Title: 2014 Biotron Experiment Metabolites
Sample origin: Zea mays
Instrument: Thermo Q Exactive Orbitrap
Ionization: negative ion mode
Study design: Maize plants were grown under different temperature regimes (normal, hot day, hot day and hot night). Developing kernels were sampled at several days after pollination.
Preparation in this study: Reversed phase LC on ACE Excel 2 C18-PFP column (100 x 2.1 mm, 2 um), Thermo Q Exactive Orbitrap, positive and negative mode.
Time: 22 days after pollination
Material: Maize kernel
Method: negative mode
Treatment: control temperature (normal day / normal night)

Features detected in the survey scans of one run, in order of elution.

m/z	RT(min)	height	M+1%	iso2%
140.986	16.10	1.8e5	-	-
986.603	16.10	1.6e5	-	-
98.955	16.10	1.0e5	-	-
104.954	16.13	9.9e4	-	-
140.986	16.14	1.9e5	-	-
98.955	16.15	1.2e5	-	-
386.274	16.19	3.3e4	-	-
140.986	16.20	2.2e5	-	-
98.955	16.23	1.3e5	-	-
253.217	16.24	3.5e4	-	-
899.492	16.25	1.2e5	52	-
112.973	16.28	8.7e4	-	-
142.982	16.29	1.8e5	-	-
140.986	16.30	2.1e5	-	-
967.477	16.31	4.0e4	-	-
140.986	16.35	2.1e5	-	-
113.016	16.35	4.9e4	-	-
588.896	16.35	3.4e4	-	-
926.381	16.37	5.5e4	-	-
784.560	16.38	4.6e4	57	-
582.457	16.39	3.1e4	-	-
129.976	16.40	3.9e5	-	-
140.986	16.40	2.4e5	-	-
483.195	16.40	2.2e5	25	5
96.969	16.40	1.9e5	-	-
551.183	16.40	1.2e5	-	-
925.377	16.40	1.0e5	-	-
619.169	16.40	6.6e4	-	-
717.430	16.40	5.9e4	39	-
487.401	16.40	5.0e4	-	-
176.949	16.40	3.5e4	-	-
927.380	16.40	3.2e4	-	-
325.238	16.41	3.3e5	21	-
649.444	16.41	7.5e4	41	-
536.180	16.41	6.3e4	-	-
142.982	16.41	2.2e5	-	-
387.114	16.41	1.1e5	14	-
559.474	16.41	6.3e4	40	-
687.156	16.41	4.4e4	-	-
379.158	16.41	3.1e4	-	-
486.397	16.42	1.5e5	-	-
345.241	16.42	4.1e4	-	-
581.455	16.43	8.4e4	-	-
364.210	16.43	6.1e4	-	-
785.416	16.43	3.6e4	-	-
552.186	16.43	3.2e4	-	-
384.934	16.43	3.0e5	-	-
425.163	16.44	3.6e4	-	-
254.926	16.44	4.1e4	-	-
218.067	16.46	5.9e4	-	-
712.533	16.46	4.8e4	35	-
992.776	16.46	4.1e4	66	-
142.982	16.47	2.2e5	-	-
452.922	16.47	1.5e5	10	-
826.529	16.47	5.6e4	46	-
407.203	16.48	1.0e5	27	-
588.896	16.51	4.0e4	-	-
520.909	16.54	7.2e4	-	-
140.986	16.56	2.1e5	-	-
786.575	16.58	2.8e5	-	-
140.986	16.59	2.0e5	-	-
142.982	16.59	2.0e5	-	-
788.582	16.59	5.0e4	-	-
744.954	16.59	3.7e4	-	-
140.986	16.61	2.1e5	-	-
854.563	16.61	4.7e4	-	-
611.409	16.61	4.7e4	44	-
787.575	16.63	1.4e5	-	-
142.982	16.64	2.0e5	-	-
144.977	16.64	1.0e5	-	-
140.986	16.65	2.1e5	-	-
112.972	16.66	7.6e4	-	-
112.953	16.66	5.2e4	-	-
144.977	16.68	1.0e5	-	-
113.018	16.68	4.9e4	-	-
142.982	16.69	2.2e5	-	-
112.954	16.70	5.1e4	-	-
140.986	16.71	2.0e5	-	-
113.016	16.71	4.7e4	-	-
100.961	16.72	1.7e5	-	-
142.982	16.73	2.1e5	-	-
142.982	16.74	2.1e5	-	-
140.986	16.74	2.0e5	-	-
113.017	16.75	5.7e4	-	-
971.594	16.77	4.5e4	-	-
98.972	16.77	7.1e4	-	-
675.092	16.78	4.1e4	44	-
137.006	16.78	3.3e4	-	-
144.977	16.78	1.1e5	-	-
538.127	16.78	3.6e4	-	-
112.973	16.79	9.4e4	-	-
264.072	16.80	4.5e4	-	-
172.941	16.80	3.5e4	-	-
410.039	16.80	3.3e4	-	-
742.541	16.80	8.3e4	46	19
829.581	16.81	4.9e4	-	-
819.504	16.81	4.8e4	-	-
180.989	16.81	3.3e4	-	-
142.982	16.81	2.3e5	-	-
98.955	16.81	1.6e5	-	-
126.905	16.81	9.4e4	-	-
394.976	16.81	4.7e4	-	-
144.992	16.84	1.3e5	-	-
499.211	16.84	7.6e4	-	-
407.203	16.84	6.3e4	-	-
224.999	16.84	3.1e4	-	-
142.982	16.85	2.3e5	-	-
92.007	16.85	1.9e5	-	-
111.007	16.85	9.6e4	-	-
142.996	16.85	7.5e4	-	-
313.078	16.85	5.5e4	-	-
172.958	16.85	4.2e4	-	-
89.024	16.86	2.5e5	-	-
100.961	16.86	1.7e5	-	-
344.978	16.86	4.6e4	-	-
254.043	16.86	4.0e4	-	-
875.489	16.86	6.7e4	-	-
113.018	16.86	5.4e4	-	-
503.203	16.86	4.0e4	-	-
194.988	16.87	1.4e5	-	-
581.525	16.87	3.5e4	-	-
134.865	16.88	2.6e5	-	-
144.923	16.88	6.2e4	-	-
240.929	16.88	5.0e4	-	-
212.979	16.88	3.6e4	-	-
142.982	16.90	2.2e5	-	-
130.992	16.90	4.2e4	-	-
874.482	16.91	1.5e5	-	-
136.863	16.91	1.2e5	-	-
194.082	16.91	3.4e4	-	-
144.977	16.91	1.2e5	-	-
796.465	16.91	3.3e4	-	-
112.982	16.92	1.4e5	-	-
942.469	16.92	5.9e4	-	-
174.956	16.92	4.9e4	-	-
154.996	16.92	4.7e4	-	-
244.985	16.94	9.5e4	-	-
871.552	16.94	5.7e4	-	-
132.868	16.94	4.0e5	-	-
157.012	16.94	2.3e5	6	-
898.578	16.94	5.2e4	-	-
75.008	16.95	6.0e4	-	-
834.612	16.95	3.8e4	-	-
142.982	16.95	1.9e5	-	-
262.976	16.96	3.2e4	-	-
833.608	16.97	1.1e5	-	-
813.491	16.97	6.4e4	-	-
197.963	16.97	4.8e4	-	-
374.906	16.98	4.4e4	-	-
99.008	16.98	3.6e4	-	-
763.453	16.98	3.3e4	-	-
141.067	16.98	5.2e4	-	-
112.954	16.98	5.1e4	-	-
308.916	16.98	3.5e4	-	-
112.999	16.99	2.6e5	-	-
127.015	16.99	8.9e4	-	-
118.993	16.99	6.0e4	-	-
230.986	16.99	3.9e4	-	-
900.593	16.99	3.8e4	-	-
104.954	17.00	2.0e5	-	-
162.982	17.00	1.9e5	5	-
87.008	17.00	1.6e5	-	-
805.576	17.00	3.6e4	-	-
113.035	17.01	2.8e5	-	-
162.067	17.01	2.3e5	-	-
150.067	17.01	2.2e5	-	-
146.072	17.01	2.1e5	-	-
96.009	17.02	3.9e5	-	-
137.036	17.02	3.3e5	-	-
183.067	17.02	3.2e5	-	-
175.062	17.02	3.2e5	-	-
186.078	17.02	3.1e5	-	-
198.078	17.02	2.7e5	-	-
135.067	17.02	2.5e5	-	-
84.022	17.02	2.0e5	-	-
126.031	17.02	1.9e5	-	-
176.046	17.02	1.3e5	-	-
199.062	17.02	1.3e5	-	-
202.073	17.02	1.1e5	-	-
112.005	17.02	1.0e5	-	-
151.062	17.02	9.0e4	-	-
225.089	17.02	8.7e4	-	-
196.026	17.02	7.8e4	-	-
188.057	17.02	4.1e5	-	-
135.044	17.02	4.1e5	-	-
178.955	17.02	4.0e5	-	-
121.015	17.02	4.0e5	-	-
186.042	17.02	3.9e5	-	-
209.937	17.02	3.7e5	-	-
156.056	17.02	3.7e5	-	-
185.046	17.02	3.6e5	-	-
125.929	17.02	3.6e5	-	-
165.042	17.02	3.5e5	-	-
135.020	17.02	3.5e5	-	-
138.031	17.02	3.3e5	-	-
185.058	17.02	3.2e5	-	-
171.042	17.02	3.2e5	-	-
135.937	17.02	3.2e5	-	-
140.013	17.02	3.2e5	-	-
99.925	17.02	3.2e5	-	-
165.947	17.02	3.1e5	-	-
195.042	17.02	3.0e5	-	-
145.931	17.02	2.9e5	-	-
209.058	17.02	2.8e5	-	-
123.937	17.02	2.7e5	-	-
136.945	17.02	2.7e5	-	-
106.004	17.02	2.6e5	-	-
198.042	17.02	2.6e5	-	-
176.057	17.02	2.5e5	-	-
147.044	17.02	2.5e5	-	-
170.059	17.02	2.5e5	-	-
211.073	17.02	2.4e5	-	-
164.046	17.02	2.4e5	-	-
183.031	17.02	2.4e5	-	-
200.058	17.02	2.4e5	-	-
160.026	17.02	2.4e5	-	-
208.063	17.02	2.4e5	-	-
153.020	17.02	2.4e5	-	-
162.031	17.02	2.4e5	-	-
169.027	17.02	2.4e5	-	-
173.058	17.02	2.3e5	-	-
166.041	17.02	2.3e5	-	-
126.010	17.02	2.3e5	-	-
169.016	17.02	2.3e5	-	-
162.042	17.02	2.2e5	-	-
149.945	17.02	2.2e5	-	-
110.942	17.02	2.1e5	-	-
146.060	17.02	2.1e5	-	-
223.073	17.02	2.0e5	-	-
148.063	17.02	2.0e5	-	-
151.026	17.02	2.0e5	-	-
172.039	17.02	2.0e5	-	-
148.015	17.02	2.0e5	-	-
180.934	17.02	2.0e5	-	-
159.043	17.02	2.0e5	-	-
174.078	17.02	1.9e5	-	-
168.940	17.02	1.9e5	-	-
206.047	17.02	1.9e5	-	-
167.024	17.02	1.9e5	-	-
193.039	17.02	1.9e5	-	-
199.929	17.02	1.9e5	-	-
162.054	17.02	1.9e5	-	-
185.070	17.02	1.8e5	-	-
221.058	17.02	1.8e5	-	-
195.055	17.02	1.8e5	-	-
159.961	17.02	1.8e5	-	-
223.953	17.02	1.8e5	-	-
199.074	17.02	1.8e5	-	-
197.047	17.02	1.8e5	-	-
184.026	17.02	1.8e5	-	-
207.042	17.02	1.7e5	-	-
212.058	17.02	1.7e5	-	-
181.039	17.02	1.6e5	-	-
174.054	17.02	1.6e5	-	-
177.041	17.02	1.6e5	-	-
181.027	17.02	1.6e5	-	-
226.952	17.02	1.6e5	-	-
184.942	17.02	1.5e5	-	-
193.026	17.02	1.5e5	-	-
152.013	17.02	1.5e5	-	-
187.073	17.02	1.4e5	-	-
187.049	17.02	1.4e5	-	-
210.078	17.02	1.4e5	-	-
213.053	17.02	1.4e5	-	-
194.950	17.02	1.4e5	-	-
174.031	17.02	1.3e5	-	-
185.034	17.02	1.3e5	-	-
152.046	17.02	1.3e5	-	-
173.034	17.02	1.3e5	-	-
189.042	17.02	1.3e5	-	-
219.958	17.02	1.3e5	-	-
175.026	17.02	1.2e5	-	-
235.926	17.02	1.2e5	-	-
163.026	17.02	1.1e5	-	-
194.034	17.02	1.1e5	-	-
236.069	17.02	1.1e5	-	-
192.971	17.02	1.1e5	-	-
137.952	17.02	1.1e5	-	-
197.937	17.02	1.1e5	-	-
220.062	17.02	1.1e5	-	-
175.050	17.02	1.1e5	-	-
164.963	17.02	1.1e5	-	-
210.053	17.02	1.1e5	-	-
210.041	17.02	1.1e5	-	-
160.015	17.02	1.0e5	-	-
173.083	17.02	1.0e5	-	-
179.951	17.02	9.8e4	-	-
137.023	17.02	9.7e4	-	-
389.192	17.02	9.5e4	-	-
224.069	17.02	9.5e4	-	-
110.950	17.02	9.2e4	-	-
123.007	17.02	8.6e4	-	-
78.009	17.02	8.1e4	-	-
94.041	17.03	4.0e5	-	-
202.929	17.03	3.0e5	-	-
137.047	17.03	2.9e5	-	-
149.940	17.03	2.2e5	-	-
158.939	17.03	2.1e5	-	-
192.031	17.03	2.0e5	-	-
181.943	17.03	1.7e5	-	-
187.941	17.03	1.7e5	-	-
122.965	17.03	1.6e5	-	-
179.023	17.03	1.4e5	-	-
173.070	17.03	1.4e5	-	-
123.044	17.03	1.4e5	-	-
194.942	17.03	1.3e5	-	-
163.039	17.03	1.3e5	-	-
195.067	17.03	1.2e5	-	-
188.951	17.03	1.1e5	-	-
173.926	17.03	1.0e5	-	-
235.073	17.03	1.0e5	-	-
178.942	17.03	1.0e5	-	-
100.933	17.03	9.8e4	-	-
198.066	17.03	9.6e4	-	-
187.955	17.03	9.0e4	-	-
162.960	17.03	8.5e4	-	-
222.078	17.03	7.1e4	-	-
166.955	17.04	2.4e5	-	-
179.036	17.04	2.4e5	-	-
193.052	17.04	1.4e5	-	-
166.028	17.04	1.2e5	-	-
196.050	17.04	1.1e5	-	-
126.022	17.04	1.3e5	-	-
164.025	17.04	8.8e4	-	-
153.033	17.05	2.3e5	-	-
129.046	17.05	1.5e5	-	-
180.044	17.05	1.3e5	-	-
152.025	17.05	1.1e5	-	-
181.071	17.05	8.4e4	-	-
83.016	17.05	6.0e4	-	-
84.008	17.05	3.6e5	-	-
116.038	17.05	8.7e4	-	-
141.046	17.05	8.4e4	-	-
145.060	17.05	7.0e4	-	-
135.945	17.05	5.8e4	-	-
139.030	17.06	1.1e5	-	-
97.028	17.06	7.8e4	-	-
110.934	17.06	5.1e4	-	-
98.012	17.06	1.0e5	-	-
203.936	17.06	6.6e4	-	-
200.937	17.06	5.5e4	-	-
83.001	17.07	9.8e4	-	-
121.047	17.07	7.4e4	-	-
80.974	17.07	2.9e5	-	-
82.971	17.07	1.3e5	-	-
162.982	17.07	9.0e4	-	-
123.958	17.07	5.7e4	-	-
131.025	17.08	9.0e4	-	-
124.924	17.08	7.4e4	-	-
126.905	17.08	6.7e4	-	-
97.004	17.08	3.3e5	-	-
87.019	17.08	2.6e5	-	-
112.015	17.08	1.1e5	-	-
128.046	17.08	5.6e4	-	-
167.950	17.08	4.5e4	-	-
103.014	17.09	4.0e4	-	-
114.031	17.10	4.9e4	-	-
139.955	17.10	4.7e4	-	-
129.033	17.17	9.0e4	-	-
115.051	17.18	1.2e5	-	-
129.067	17.18	3.1e4	-	-
114.043	17.21	3.6e4	-	-
112.017	17.38	4.0e4	-	-
112.017	17.41	3.8e4	-	-
112.016	17.47	3.6e4	-	-
